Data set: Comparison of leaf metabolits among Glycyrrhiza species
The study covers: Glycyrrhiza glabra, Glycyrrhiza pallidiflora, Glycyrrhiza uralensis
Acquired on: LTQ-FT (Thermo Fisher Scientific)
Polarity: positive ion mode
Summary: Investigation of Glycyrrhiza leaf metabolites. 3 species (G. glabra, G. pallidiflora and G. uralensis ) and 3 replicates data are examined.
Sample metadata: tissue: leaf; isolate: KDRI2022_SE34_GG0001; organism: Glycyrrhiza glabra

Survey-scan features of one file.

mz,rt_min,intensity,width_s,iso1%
342.585,32.74,6.0e4,9,-
342.588,32.74,4.9e4,11,-
535.109,32.74,4.6e4,11,-
312.581,32.74,4.6e4,12,-
1094.373,32.74,3.8e4,8,-
228.393,32.74,2.8e4,11,-
228.397,32.74,2.6e4,12,-
704.138,32.74,2.5e4,9,67
309.998,32.77,4.3e4,40,-
382.589,32.77,3.9e4,12,-
723.145,32.77,3.7e4,12,-
410.181,32.77,3.6e4,9,-
343.103,32.77,2.8e4,11,-
412.218,32.79,2.8e4,8,-
674.161,32.79,2.7e4,15,98
1309.368,32.82,8.0e4,9,53
312.589,32.84,1.1e5,14,-
208.389,32.84,3.9e4,6,-
352.578,32.84,3.6e4,9,-
1331.350,32.84,3.4e4,8,73
208.395,32.84,3.2e4,13,-
417.173,32.84,3.0e4,14,-
312.582,32.87,1.2e5,10,-
647.131,32.87,7.4e4,11,23
1271.329,32.87,6.5e4,6,65
312.592,32.87,5.8e4,11,-
1175.273,32.87,5.5e4,8,62
644.151,32.87,5.1e4,8,57
388.161,32.87,4.4e4,11,-
479.119,32.87,4.4e4,13,-
1249.347,32.87,4.3e4,8,-
551.114,32.87,4.2e4,8,21
543.184,32.87,4.1e4,10,-
538.229,32.87,3.1e4,11,-
573.086,32.90,1.0e5,11,25
647.148,32.90,5.9e4,13,-
1197.256,32.90,4.8e4,8,61
208.389,32.90,3.7e4,7,-
655.188,32.90,3.5e4,17,66
352.579,32.90,3.2e4,7,-
